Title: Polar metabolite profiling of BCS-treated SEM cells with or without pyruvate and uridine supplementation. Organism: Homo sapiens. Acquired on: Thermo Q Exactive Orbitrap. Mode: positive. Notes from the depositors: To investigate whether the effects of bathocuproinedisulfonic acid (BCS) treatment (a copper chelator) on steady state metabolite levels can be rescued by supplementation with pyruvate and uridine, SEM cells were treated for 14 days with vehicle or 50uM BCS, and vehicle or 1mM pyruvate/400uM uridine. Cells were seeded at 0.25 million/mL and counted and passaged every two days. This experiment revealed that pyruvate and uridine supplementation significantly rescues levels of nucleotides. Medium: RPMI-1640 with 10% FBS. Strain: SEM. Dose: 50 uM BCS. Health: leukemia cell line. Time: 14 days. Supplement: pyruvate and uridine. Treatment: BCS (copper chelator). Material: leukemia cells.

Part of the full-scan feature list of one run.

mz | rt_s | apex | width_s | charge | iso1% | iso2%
79.646 | 1082 | 1.4e5 | 19 | - | - | -
77.639 | 1082 | 1.4e5 | 22 | - | - | -
862.802 | 1082 | 1.3e5 | 18 | - | - | -
765.229 | 1082 | 1.2e5 | 15 | - | - | -
100.752 | 1082 | 1.1e5 | 19 | - | - | -
106.971 | 1082 | 9.9e4 | 18 | - | - | -
91.859 | 1082 | 8.3e4 | 13 | - | - | -
919.734 | 1084 | 4.8e5 | 13 | - | - | -
398.882 | 1084 | 4.2e5 | 25 | - | - | -
937.771 | 1084 | 4.0e5 | 20 | - | - | -
784.729 | 1084 | 3.4e5 | 18 | - | - | -
994.696 | 1084 | 3.3e5 | 18 | - | - | -
778.821 | 1084 | 3.1e5 | 22 | - | - | -
712.251 | 1084 | 3.0e5 | 10 | - | - | -
679.264 | 1084 | 3.0e5 | 15 | 2 | 48 | -
842.792 | 1084 | 2.9e5 | 13 | - | - | -
689.767 | 1084 | 2.8e5 | 16 | - | - | -
234.076 | 1084 | 2.4e5 | 38 | - | - | -
332.867 | 1084 | 2.3e5 | 26 | - | - | -
739.307 | 1084 | 2.3e5 | 19 | 2 | 116 | -
248.930 | 1084 | 2.3e5 | 21 | - | - | -
594.830 | 1084 | 2.1e5 | 22 | - | - | -
983.705 | 1084 | 1.9e5 | 19 | - | - | -
77.642 | 1084 | 1.9e5 | 16 | - | - | -
963.693 | 1084 | 1.3e5 | 16 | - | - | -
758.811 | 1085 | 4.1e5 | 18 | - | - | -
250.948 | 1085 | 3.1e5 | 21 | - | - | -
582.337 | 1085 | 2.5e5 | 16 | - | - | -
422.883 | 1085 | 2.5e5 | 28 | - | - | -
865.777 | 1085 | 2.4e5 | 18 | - | - | -
442.899 | 1085 | 2.4e5 | 16 | - | - | -
940.246 | 1085 | 2.3e5 | 13 | - | - | -
926.779 | 1085 | 2.3e5 | 16 | - | - | -
171.099 | 1085 | 2.2e5 | 28 | - | - | -
856.258 | 1085 | 2.1e5 | 18 | - | - | -
215.125 | 1085 | 2.0e5 | 28 | - | - | -
102.974 | 1085 | 1.7e5 | 26 | - | - | -
425.285 | 1085 | 1.6e5 | 31 | - | - | -
441.295 | 1085 | 1.6e5 | 28 | - | - | -
398.838 | 1085 | 1.6e5 | 28 | - | - | -
